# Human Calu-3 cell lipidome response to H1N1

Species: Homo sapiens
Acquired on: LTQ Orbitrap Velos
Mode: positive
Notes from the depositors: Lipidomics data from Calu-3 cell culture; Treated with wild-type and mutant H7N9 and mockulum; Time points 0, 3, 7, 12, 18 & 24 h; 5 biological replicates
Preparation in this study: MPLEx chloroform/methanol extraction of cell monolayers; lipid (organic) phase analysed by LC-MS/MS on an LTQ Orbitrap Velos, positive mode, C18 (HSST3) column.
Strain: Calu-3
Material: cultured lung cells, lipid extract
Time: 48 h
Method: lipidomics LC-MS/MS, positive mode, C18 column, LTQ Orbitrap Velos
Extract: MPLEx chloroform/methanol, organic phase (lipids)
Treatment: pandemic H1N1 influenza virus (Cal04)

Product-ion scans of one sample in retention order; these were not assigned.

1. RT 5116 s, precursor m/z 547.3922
[305.1277] 100, [435.2437] 67, [530.4370] 58, [529.5350] 34, [323.1929] 24, [487.1859] 18, [539.0403] 7, [489.0649] 7, [417.2899] 6, [488.0537] 5, [459.4852] 4, [393.4066] 3, [403.2149] 3, [490.1562] 3

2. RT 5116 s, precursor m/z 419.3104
[149.0213] 100, [360.8333] 33, [135.0786] 27, [318.9649] 15, [275.9702] 12, [401.2331] 7, [361.0135] 6, [361.1700] 5, [95.0847] 5, [179.0231] 5, [359.0392] 5, [261.9510] 5, [111.1147] 5, [223.9760] 5

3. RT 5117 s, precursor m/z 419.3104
[275.0850] 100, [127.0879] 54, [293.2249] 36, [401.3657] 29, [359.1100] 20, [148.9870] 18, [402.2964] 14, [360.9659] 9, [383.3251] 5, [363.3023] 4, [167.1102] 3

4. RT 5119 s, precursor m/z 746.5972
[184.0173] 100, [605.5844] 32, [729.6589] 19, [547.3813] 18, [686.4449] 12, [729.0518] 10, [728.4338] 10, [703.5170] 6, [727.8157] 4, [711.3843] 3, [688.8208] 3, [661.2288] 3

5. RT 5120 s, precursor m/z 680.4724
[662.4769] 100, [663.4024] 67, [622.0306] 33, [624.4254] 30, [620.3965] 22, [618.3810] 12, [648.1460] 9, [650.5768] 8, [617.2510] 8, [396.1624] 8, [635.0831] 8, [578.8423] 7, [639.6253] 7, [504.5349] 6

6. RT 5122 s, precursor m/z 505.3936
[487.3880] 100, [488.3200] 56, [445.0677] 39, [447.2375] 25, [497.1405] 24, [496.2643] 16, [461.3307] 14, [446.1182] 11, [433.4352] 9, [489.2152] 7, [469.2840] 7, [429.3521] 7, [460.1577] 7, [459.4416] 6

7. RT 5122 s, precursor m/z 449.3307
[266.9819] 100, [224.9759] 69, [179.0241] 67, [304.9412] 51, [267.0054] 36, [207.9647] 36, [264.9820] 28, [266.0039] 24, [265.9804] 24, [137.9980] 23, [223.9898] 21, [346.9874] 21, [223.9728] 20, [149.0207] 19

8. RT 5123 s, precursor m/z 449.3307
[431.2907] 100, [391.0901] 64, [389.1595] 59, [432.3334] 29, [392.2966] 18, [393.3544] 16, [408.3296] 14, [405.2263] 14, [406.2922] 11, [389.9989] 11, [417.3501] 10, [179.0554] 9, [309.1178] 7, [361.2197] 7

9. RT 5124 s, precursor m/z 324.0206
[263.9833] 100, [264.9325] 58, [306.1455] 21, [305.3226] 9, [307.1061] 7, [282.1500] 5, [263.3062] 5, [266.0683] 4, [288.3175] 4

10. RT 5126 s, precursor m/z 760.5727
[183.9848] 100, [742.5729] 21, [743.6101] 19, [547.3388] 15, [703.1659] 10, [504.1319] 9, [505.1440] 9, [702.3066] 8, [700.1730] 8, [281.0192] 7, [283.1063] 7, [741.7993] 7, [701.3066] 6, [675.2797] 5

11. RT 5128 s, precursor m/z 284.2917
[266.1590] 100, [267.2535] 85, [224.1521] 37, [238.2239] 28, [242.1501] 27, [248.2779] 21, [204.1055] 17, [177.2062] 14, [241.1915] 11, [161.1952] 11, [177.9441] 9, [186.0989] 8, [223.0332] 8, [211.1707] 7

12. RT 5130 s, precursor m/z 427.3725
[111.0425] 100, [129.0527] 52, [101.0584] 49, [312.9171] 8, [185.1138] 7, [334.0792] 7, [203.1246] 6, [300.9495] 6, [353.1856] 4, [147.0629] 4, [308.9187] 4, [269.2077] 4, [234.1086] 3, [295.1470] 3

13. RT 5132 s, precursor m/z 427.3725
[269.1756] 100, [287.1807] 22, [409.2625] 13, [128.9916] 12, [367.0220] 11, [410.2024] 8, [315.2286] 8, [368.0509] 5, [185.1231] 4, [110.9784] 3

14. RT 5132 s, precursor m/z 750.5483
[184.0705] 100, [400.9914] 38, [185.0741] 21, [399.9909] 21, [398.9891] 17, [186.0744] 5, [316.8972] 4, [387.2840] 4

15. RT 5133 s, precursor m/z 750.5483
[732.5066] 100, [692.1040] 85, [690.2629] 80, [733.5377] 71, [184.0857] 68, [693.0303] 65, [364.3616] 61, [390.3448] 48, [665.2472] 35, [707.6230] 26, [741.8074] 16, [714.3728] 14, [715.3739] 13, [609.5626] 12

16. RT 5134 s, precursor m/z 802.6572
[184.0127] 100, [784.6512] 48, [759.6489] 17, [742.6267] 8, [546.0389] 6, [777.1530] 6, [612.4936] 6, [546.6445] 6, [574.7025] 6, [780.2164] 5, [559.4916] 5, [579.7040] 5, [785.5096] 5, [463.4497] 4

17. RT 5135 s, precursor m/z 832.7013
[184.0469] 100, [814.6743] 27, [815.6896] 20, [354.9667] 13, [774.2656] 12, [649.6293] 9, [804.8372] 9, [184.9787] 8, [186.1144] 8, [772.7070] 7, [775.1487] 7, [792.0022] 6, [647.4004] 6, [503.3083] 6

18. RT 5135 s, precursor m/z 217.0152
[217.0150] 100, [155.0680] 38, [158.9452] 37, [157.9324] 29, [173.0784] 22, [114.0899] 12, [111.0426] 12, [157.0946] 8, [177.0060] 8, [115.9224] 7, [175.9822] 4, [175.1086] 3, [133.0990] 3, [176.0134] 3

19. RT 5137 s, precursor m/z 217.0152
[157.0176] 100, [199.1164] 26, [173.0556] 24, [155.0844] 19, [158.0361] 11, [175.9615] 8, [171.1638] 7, [189.1873] 7, [156.0987] 6, [147.0301] 6, [161.1307] 5, [159.0455] 5, [180.9377] 4, [175.0286] 3

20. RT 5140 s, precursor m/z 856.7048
[184.0217] 100, [838.8372] 8, [797.6650] 8, [839.7147] 7, [796.6127] 7, [588.4194] 5, [798.9742] 3, [769.6154] 3

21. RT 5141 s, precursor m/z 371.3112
[195.0331] 100, [111.0426] 86, [129.0529] 80, [101.0584] 39, [116.9664] 23, [104.9911] 21, [285.0047] 21, [133.0840] 18, [285.9023] 17, [268.2607] 13, [147.0634] 13, [355.0661] 10, [106.0851] 10, [268.9463] 8

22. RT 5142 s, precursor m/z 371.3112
[259.1378] 100, [355.0979] 38, [241.1198] 32, [147.0147] 25, [128.9867] 25, [353.2462] 14, [311.0811] 8, [354.1888] 8, [313.1320] 4, [268.2289] 4

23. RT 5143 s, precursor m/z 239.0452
[137.9986] 100, [179.0244] 78, [197.0377] 58, [180.9924] 56, [116.9665] 47, [161.9981] 41, [196.0366] 26, [117.9698] 18, [138.9826] 13, [156.0088] 13, [180.0084] 11, [182.1514] 6, [195.0335] 5, [133.0844] 3

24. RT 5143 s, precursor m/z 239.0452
[178.9417] 100, [196.9665] 28, [221.1052] 21, [195.9846] 15, [132.9920] 11, [177.1089] 6, [222.1740] 4, [195.0563] 4, [181.0844] 3

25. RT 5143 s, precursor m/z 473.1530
[417.2133] 100, [195.0331] 70, [237.0795] 42, [361.1511] 35, [320.9626] 10, [217.0395] 10, [116.9666] 6, [363.0081] 5, [103.0743] 5, [205.9612] 4, [109.0994] 3

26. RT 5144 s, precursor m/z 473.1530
[417.2315] 100, [237.0172] 63, [455.3657] 51, [456.3288] 18, [414.9684] 17, [412.4632] 13, [413.2282] 13, [385.2433] 13, [416.4436] 9, [363.0424] 8, [454.2881] 8, [341.2324] 8, [399.2599] 8, [217.0569] 7

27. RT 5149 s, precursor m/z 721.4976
[184.0155] 100, [703.4237] 99, [661.3029] 74, [704.4550] 32, [677.2074] 23, [663.4086] 20, [658.1348] 20, [662.5068] 17, [679.2354] 16, [689.2223] 15, [185.0388] 14, [595.5356] 13, [636.1364] 13, [637.1890] 13

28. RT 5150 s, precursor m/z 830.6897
[184.0125] 100, [770.4469] 10, [813.5961] 10, [592.5165] 8, [812.6523] 7, [769.4066] 5, [574.7498] 4, [566.5441] 3, [546.5750] 3, [588.5500] 3

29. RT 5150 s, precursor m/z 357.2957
[115.0375] 100, [287.0031] 23, [224.9748] 20, [116.9665] 15, [315.0059] 14, [272.9122] 11, [206.9614] 11, [274.9621] 9, [207.9722] 9, [290.9281] 8, [317.0171] 7, [205.9708] 7, [273.9748] 7, [149.1303] 7

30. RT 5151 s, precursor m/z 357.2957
[245.0879] 100, [339.2275] 48, [297.0505] 30, [115.0746] 26, [132.9621] 18, [227.1158] 13, [340.2139] 11, [348.7662] 11, [311.1970] 10, [209.0905] 10, [315.2398] 9, [283.1797] 9, [265.2780] 8, [297.9962] 8

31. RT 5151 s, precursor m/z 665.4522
[553.3257] 100, [497.2642] 62, [609.3876] 56, [496.2619] 42, [552.3228] 41, [548.8596] 15, [133.0842] 9, [608.3868] 8, [566.8724] 8, [495.2611] 7, [311.2900] 6, [309.2731] 5, [551.3243] 5, [440.1968] 3

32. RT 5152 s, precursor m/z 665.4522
[609.4282] 100, [608.4407] 25, [647.4488] 15, [607.0715] 14, [648.4488] 11, [553.4172] 10, [605.0494] 4, [630.4532] 4, [552.5005] 4

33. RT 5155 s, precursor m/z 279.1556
[261.0978] 100, [205.0602] 63, [218.9792] 59, [233.0808] 46, [167.0494] 43, [251.1595] 32, [148.9944] 30, [237.1403] 20, [195.1191] 18, [109.0699] 18, [262.1824] 18, [238.1067] 14, [247.0546] 14, [243.2833] 13

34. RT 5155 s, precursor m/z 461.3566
[222.9735] 100, [149.0214] 38, [223.9749] 27, [179.0242] 25, [224.9753] 22, [459.1827] 13, [137.9984] 12, [109.1005] 9, [403.2267] 9, [457.1707] 7, [161.9986] 7, [123.1159] 6, [401.2432] 6, [149.1314] 6

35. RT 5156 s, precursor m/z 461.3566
[401.1703] 100, [403.1534] 95, [443.3098] 94, [444.2516] 72, [289.1559] 55, [141.1161] 37, [303.1972] 36, [321.1807] 24, [307.0964] 23, [402.3114] 18, [155.1038] 17, [452.4366] 16, [405.2458] 16, [425.3119] 15

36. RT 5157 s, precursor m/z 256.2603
[238.2026] 100, [239.1547] 54, [196.0908] 40, [214.1452] 29, [220.2256] 22, [210.1884] 16, [198.0363] 11, [200.1963] 9, [221.2420] 8, [112.0882] 7, [207.9731] 5, [183.0752] 5, [173.9623] 4, [122.9103] 4

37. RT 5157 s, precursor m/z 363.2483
[242.9411] 100, [305.0368] 88, [266.9981] 80, [262.9904] 64, [149.0211] 60, [220.9440] 43, [264.9953] 24, [251.0436] 22, [307.1057] 22, [222.9736] 20, [224.9747] 19, [302.9730] 18, [109.0998] 11, [223.9772] 11

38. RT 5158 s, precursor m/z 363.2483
[247.0656] 100, [303.0012] 48, [345.1743] 40, [99.1226] 24, [305.1119] 21, [265.1598] 21, [149.0639] 15, [346.1796] 9, [303.9990] 6, [321.1271] 6, [307.1597] 5, [277.9684] 4, [327.2501] 4, [319.2558] 4

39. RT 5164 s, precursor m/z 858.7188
[184.0213] 100, [841.5400] 19, [840.6327] 14, [798.3936] 4, [594.5701] 3

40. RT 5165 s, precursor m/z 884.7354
[183.9945] 100, [866.4880] 22, [824.4542] 16, [867.8145] 15, [825.8044] 11, [826.9722] 9, [599.7186] 9, [841.4803] 8, [227.2100] 8, [620.6600] 7, [641.4259] 7, [602.6659] 6, [579.1392] 6, [456.3511] 5

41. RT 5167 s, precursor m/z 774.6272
[183.9971] 100, [756.6143] 20, [714.5250] 11, [757.6718] 10, [731.6254] 8, [717.0767] 6, [631.4515] 5, [651.6881] 4, [558.4631] 3, [542.3519] 3, [595.2925] 3, [492.5048] 3

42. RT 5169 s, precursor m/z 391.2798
[279.0946] 100, [148.9670] 91, [113.0527] 28, [261.0271] 25, [166.9457] 18, [373.2490] 9, [391.2793] 4, [374.2611] 3

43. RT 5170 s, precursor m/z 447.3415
[149.0211] 100, [207.9622] 9, [264.9799] 6, [223.9750] 5, [266.0031] 5, [265.0032] 4, [135.1767] 4, [333.3189] 3, [218.0052] 3

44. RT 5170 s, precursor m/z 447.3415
[289.1538] 100, [141.0627] 51, [307.1406] 36, [429.3276] 23, [85.1203] 14, [387.0649] 13, [430.2958] 12, [389.1844] 9, [403.3083] 8, [431.2441] 6, [388.1096] 4, [148.9564] 4, [331.1133] 4, [335.1157] 3

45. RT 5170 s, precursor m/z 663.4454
[495.2587] 100, [551.3198] 69, [607.3813] 18, [439.1969] 14

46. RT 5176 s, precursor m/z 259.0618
[241.1873] 100, [217.1330] 55, [199.1853] 47, [242.0826] 23, [203.1078] 22, [231.1346] 15, [213.1329] 13, [198.1422] 10, [200.2124] 9, [224.0961] 9, [175.1380] 9, [223.1187] 6, [157.0794] 5, [215.1614] 5

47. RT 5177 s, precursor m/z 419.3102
[149.0212] 100, [360.8336] 40, [135.0786] 34, [275.9698] 15, [359.0406] 9, [318.9623] 9, [95.0841] 7, [361.0098] 6, [109.0998] 6, [117.0682] 6, [361.1700] 6, [135.1153] 6, [106.8870] 5, [123.1160] 5

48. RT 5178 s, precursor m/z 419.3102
[275.0617] 100, [127.0346] 55, [293.1195] 39, [401.2488] 31, [359.1387] 23, [402.2029] 18, [149.0187] 15, [361.1122] 10, [360.2371] 9, [363.1196] 7, [307.1433] 5, [317.0860] 4, [378.3957] 3, [373.3961] 3

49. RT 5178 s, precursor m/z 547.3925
[305.1342] 100, [133.0844] 14, [263.0147] 13, [193.0103] 10, [292.2310] 4, [467.2146] 4, [207.9665] 4, [248.2058] 4, [224.9759] 3, [134.0874] 3

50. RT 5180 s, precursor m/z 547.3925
[305.1138] 100, [435.3218] 65, [530.3779] 50, [529.4888] 33, [323.1787] 28, [487.1660] 15, [417.1500] 12, [489.1905] 8, [539.0939] 4, [462.4344] 4, [528.7983] 3

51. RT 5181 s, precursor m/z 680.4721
[663.4504] 100, [662.4756] 92, [620.2487] 44, [624.4451] 33, [622.2112] 28, [595.1097] 15, [635.3752] 13, [645.2830] 13, [495.5847] 11, [671.5576] 11, [661.8431] 10, [621.3770] 9, [568.3934] 9, [542.5525] 8

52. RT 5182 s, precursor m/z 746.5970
[183.9451] 100, [605.6594] 33, [728.6525] 25, [547.3884] 20, [729.4963] 19, [686.2771] 8, [688.6401] 7, [703.4374] 5, [727.5142] 4, [710.0835] 4, [687.5342] 4, [710.9302] 3, [660.4478] 3

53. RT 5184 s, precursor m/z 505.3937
[487.4131] 100, [488.2932] 83, [496.9702] 43, [447.2289] 34, [445.1890] 32, [446.0811] 18, [429.2250] 12, [433.4072] 12, [473.4084] 10, [364.9382] 9, [462.2538] 9, [347.0416] 9, [469.3560] 9, [448.2886] 9

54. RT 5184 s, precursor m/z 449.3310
[266.9826] 100, [224.9754] 90, [304.9410] 70, [207.9656] 65, [179.0236] 51, [109.0993] 40, [137.9984] 34, [149.0218] 26, [265.9767] 24, [391.2258] 18, [339.3098] 18, [401.9471] 17, [153.1199] 16, [223.9807] 15

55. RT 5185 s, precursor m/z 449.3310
[431.3923] 100, [389.1760] 84, [391.1744] 47, [432.1894] 32, [290.2313] 17, [404.8806] 16, [406.9675] 15, [291.2738] 14, [405.9563] 10, [367.0864] 10, [393.4377] 10, [413.4944] 10, [408.1589] 9, [308.2751] 9

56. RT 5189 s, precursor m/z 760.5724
[183.9762] 100, [742.3914] 23, [743.7125] 21, [547.3451] 14, [701.5463] 11, [505.1843] 10, [700.2953] 10, [619.5760] 10, [702.5583] 7, [282.0899] 6, [429.1245] 6, [281.0414] 5, [697.3149] 5, [283.0189] 4

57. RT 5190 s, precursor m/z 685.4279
[430.0889] 100, [429.0562] 47, [667.5747] 43, [625.1500] 32, [666.9603] 26, [668.4339] 18, [356.0975] 15, [627.2855] 14, [355.1516] 14, [600.1284] 12, [342.0928] 12, [341.0769] 11, [642.4370] 10, [676.3476] 8

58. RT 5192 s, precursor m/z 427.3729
[111.0427] 100, [129.0530] 64, [101.0585] 54, [185.1143] 8, [312.9192] 7, [353.1858] 7, [269.2069] 7, [147.0630] 5, [300.9485] 5, [334.0779] 5, [109.1006] 4, [203.1256] 4, [301.1392] 4, [237.1041] 4

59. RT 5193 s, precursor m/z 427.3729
[269.1063] 100, [287.1518] 28, [128.9578] 17, [409.2677] 16, [410.2363] 10, [367.0597] 10, [315.2126] 9, [369.1609] 4, [111.0161] 3

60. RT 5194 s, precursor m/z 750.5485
[184.0706] 100, [400.9914] 42, [185.0743] 18, [399.9914] 17, [398.9887] 17, [387.2850] 5, [186.0755] 5, [316.8986] 4, [361.2659] 3, [314.8993] 3

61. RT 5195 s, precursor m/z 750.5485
[732.5720] 100, [390.2769] 54, [691.9021] 53, [692.8219] 52, [731.9382] 51, [364.2086] 41, [690.0933] 40, [733.4696] 40, [184.0702] 39, [665.3661] 28, [707.5153] 21, [690.9232] 19, [705.7626] 18, [663.7153] 14

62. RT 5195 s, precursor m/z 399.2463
[199.0700] 100, [314.8969] 48, [299.1576] 29, [315.8982] 28, [111.0426] 19, [143.0084] 17, [129.0529] 14, [312.8806] 12, [101.0946] 10, [101.0585] 8, [213.0511] 8, [98.9829] 7, [313.8826] 6, [381.3099] 6

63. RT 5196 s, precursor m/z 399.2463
[299.1409] 100, [199.0513] 15, [255.1119] 13, [381.3298] 11, [339.1771] 4

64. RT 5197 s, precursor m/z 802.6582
[184.0159] 100, [784.6854] 51, [742.4897] 21, [721.9983] 11, [546.4139] 10, [767.5071] 9, [744.7815] 9, [766.2841] 8, [743.4329] 8, [758.8738] 7, [716.8969] 7, [585.4283] 7, [757.7080] 6, [574.4951] 6

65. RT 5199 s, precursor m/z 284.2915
[267.1197] 100, [266.0763] 65, [224.1446] 40, [240.9209] 34, [239.1738] 21, [178.1921] 13, [237.9659] 12, [256.2620] 11, [200.0172] 11, [199.1482] 10, [248.2289] 10, [226.1863] 9, [123.1111] 9, [249.1985] 8

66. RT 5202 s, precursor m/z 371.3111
[195.0331] 100, [111.0426] 80, [129.0530] 76, [101.0584] 40, [116.9665] 30, [285.0059] 26, [285.9023] 22, [104.9909] 19, [268.2596] 15, [133.0845] 15, [147.0628] 12, [106.0849] 10, [329.0762] 10, [355.0625] 9

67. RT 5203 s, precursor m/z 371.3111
[259.1410] 100, [355.0585] 44, [241.1293] 32, [128.9676] 21, [147.0770] 21, [353.2751] 19, [354.2369] 9, [311.0342] 7, [283.1645] 5, [329.1350] 4, [288.9797] 4

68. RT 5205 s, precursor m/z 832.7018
[184.0645] 100, [815.5284] 47, [814.3680] 34, [185.0363] 26, [772.6090] 20, [773.9142] 18, [745.6224] 16, [806.2991] 12, [355.1387] 11, [630.4045] 10, [760.6753] 10, [774.9216] 10, [545.2262] 9, [429.2279] 9

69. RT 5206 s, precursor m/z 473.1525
[417.2130] 100, [195.0331] 70, [237.0794] 54, [361.1507] 32, [320.9631] 8, [103.0741] 8, [363.0094] 7, [217.0388] 5, [116.9662] 5, [207.9659] 5, [464.9499] 5, [305.0901] 4, [181.0820] 3, [178.8274] 3

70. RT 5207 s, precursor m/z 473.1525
[417.2433] 100, [455.2645] 41, [237.0981] 28, [454.3776] 21, [414.9005] 17, [413.1801] 11, [436.9226] 9, [428.2168] 8, [456.3235] 7, [431.1569] 7, [390.9089] 7, [411.7468] 7, [363.1105] 7, [441.2910] 6

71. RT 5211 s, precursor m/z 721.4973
[184.0166] 100, [703.4645] 81, [661.3849] 68, [595.4916] 24, [704.7711] 22, [704.1024] 22, [663.2281] 21, [662.5111] 19, [677.0854] 18, [689.3381] 16, [185.1494] 16, [637.8003] 14, [533.5165] 14, [639.3467] 13

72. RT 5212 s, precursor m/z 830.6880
[183.9891] 100, [812.7257] 17, [813.5299] 7, [770.4298] 6, [574.7147] 6, [742.6978] 5, [184.9654] 4, [754.6616] 3, [745.2867] 3

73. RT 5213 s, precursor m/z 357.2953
[245.1458] 100, [339.2768] 89, [115.1360] 47, [297.0599] 41, [340.2242] 29, [227.2280] 26, [265.3187] 23, [282.9344] 22, [133.0526] 18, [315.1672] 14, [257.1333] 12, [261.0948] 11, [285.2015] 10, [299.2448] 9

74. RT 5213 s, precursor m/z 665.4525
[553.3263] 100, [497.2654] 66, [609.3891] 57, [496.2621] 44, [552.3237] 43, [665.4591] 17, [548.8587] 14, [608.3900] 10, [133.0842] 10, [566.8713] 8, [309.2749] 7, [311.2907] 6, [495.2603] 6, [441.2036] 5

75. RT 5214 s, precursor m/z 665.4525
[609.4683] 100, [608.4853] 23, [647.5209] 16, [607.1439] 16, [553.4282] 14, [648.4576] 12, [605.4044] 9, [552.3242] 7

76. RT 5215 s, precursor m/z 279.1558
[149.0214] 100, [219.0367] 65, [218.9052] 35, [222.9736] 32, [205.9714] 28, [201.0434] 26, [123.1154] 24, [207.9707] 23, [95.0845] 22, [121.0991] 21, [261.2146] 19, [182.9882] 18, [237.0000] 18, [135.1151] 17

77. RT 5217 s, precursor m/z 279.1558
[261.1310] 100, [167.0671] 32, [205.1923] 31, [149.0146] 18, [221.1403] 18, [251.0530] 15, [262.0534] 13, [219.1101] 12, [233.1618] 9, [237.1109] 8, [165.0247] 7, [193.0888] 7, [243.1945] 7, [115.0425] 7

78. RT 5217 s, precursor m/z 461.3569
[222.9734] 100, [149.0212] 47, [179.0241] 33, [223.9748] 27, [224.9759] 22, [459.1823] 21, [137.9982] 18, [95.0842] 10, [403.2253] 9, [197.0342] 9, [97.1001] 7, [109.0995] 7, [457.1666] 7, [459.8278] 6

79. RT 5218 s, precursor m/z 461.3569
[461.3539] 100, [443.2874] 51, [403.1992] 43, [401.1625] 22, [444.3343] 19, [303.2138] 15, [402.1924] 11, [329.3456] 9, [321.2156] 8, [289.1020] 8, [419.2698] 7, [405.1122] 6, [404.0236] 6, [195.1574] 6

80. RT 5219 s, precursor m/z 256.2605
[238.1004] 100, [239.1356] 67, [196.0903] 54, [220.2229] 54, [214.0940] 51, [212.1119] 26, [198.2210] 21, [197.0437] 17, [185.1549] 16, [171.1743] 14, [228.1141] 12, [209.1054] 11, [186.1798] 10, [213.0775] 10

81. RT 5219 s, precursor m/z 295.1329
[179.0241] 100, [137.9987] 91, [95.0843] 60, [277.1981] 59, [109.0994] 56, [207.9697] 52, [123.0786] 46, [207.0960] 42, [251.9850] 41, [224.9760] 40, [253.0371] 38, [277.1567] 38, [222.9738] 38, [116.9663] 36

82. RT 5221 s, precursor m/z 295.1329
[277.1798] 100, [237.1251] 30, [235.1303] 21, [179.0894] 17, [123.0251] 12, [207.0990] 10, [278.1343] 9, [266.9710] 9, [217.1107] 8, [253.2042] 8, [259.1595] 7, [249.0557] 7, [209.0396] 6, [221.1139] 5

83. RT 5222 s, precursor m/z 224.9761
[207.2206] 100, [182.1761] 21, [179.0917] 19, [184.0639] 19, [183.1615] 18, [208.2374] 12, [197.1618] 12, [155.1014] 10, [111.0968] 8, [168.1361] 8, [189.1232] 6, [209.2018] 6, [187.0113] 5, [104.9137] 5

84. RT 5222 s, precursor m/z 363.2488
[242.9413] 100, [305.0371] 83, [266.9988] 65, [262.9907] 58, [149.0213] 52, [220.9444] 40, [251.0433] 22, [307.1051] 21, [222.9730] 18, [302.9723] 14, [264.9967] 13, [133.0840] 11, [345.2148] 11, [223.9767] 10

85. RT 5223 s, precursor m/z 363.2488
[247.0892] 100, [303.0254] 55, [345.3337] 49, [99.1120] 26, [305.0943] 26, [265.1024] 20, [346.2684] 14, [148.9951] 12, [195.1440] 9, [327.1550] 9, [304.0466] 9, [317.2464] 7, [306.7747] 6, [321.1551] 5

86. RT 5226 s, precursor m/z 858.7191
[184.0512] 100, [841.3306] 12, [840.3226] 11, [798.6406] 6, [800.9382] 6, [594.6533] 4, [842.0336] 4, [799.8639] 3, [717.7363] 3, [588.4371] 3

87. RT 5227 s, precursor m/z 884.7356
[184.0200] 100, [825.7716] 17, [867.8262] 15, [866.3992] 11, [824.8295] 9, [627.7202] 8, [772.8354] 8, [824.2141] 7, [823.1465] 7, [588.6885] 6, [768.3800] 6, [618.7085] 5, [644.2355] 5, [574.8207] 5

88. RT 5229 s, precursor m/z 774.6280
[183.9776] 100, [756.2472] 17, [757.5698] 16, [714.3331] 9, [731.6277] 9, [756.9619] 5, [658.5811] 5, [592.3156] 5, [574.3466] 5, [716.9941] 5, [730.9509] 4, [633.8777] 4, [186.0099] 4, [662.3811] 4

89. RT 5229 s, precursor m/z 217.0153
[217.0150] 100, [157.9325] 12, [158.9452] 11, [155.0680] 11, [173.0785] 8, [157.0948] 4, [114.0899] 4, [111.0424] 3, [175.9829] 2, [158.0100] 2, [199.0944] 2, [115.9227] 1, [156.9482] 1, [177.0058] 1

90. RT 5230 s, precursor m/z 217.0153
[157.0233] 100, [155.0518] 72, [199.1971] 71, [173.0920] 48, [157.9273] 31, [175.1570] 25, [147.0169] 12, [135.0366] 10, [170.1163] 10, [173.9289] 10, [86.0932] 9, [175.9832] 8, [114.1175] 7, [181.1750] 5

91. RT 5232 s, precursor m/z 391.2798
[279.0984] 100, [148.9769] 69, [113.0880] 25, [261.1524] 21, [167.0049] 17, [373.2700] 8, [331.0961] 3
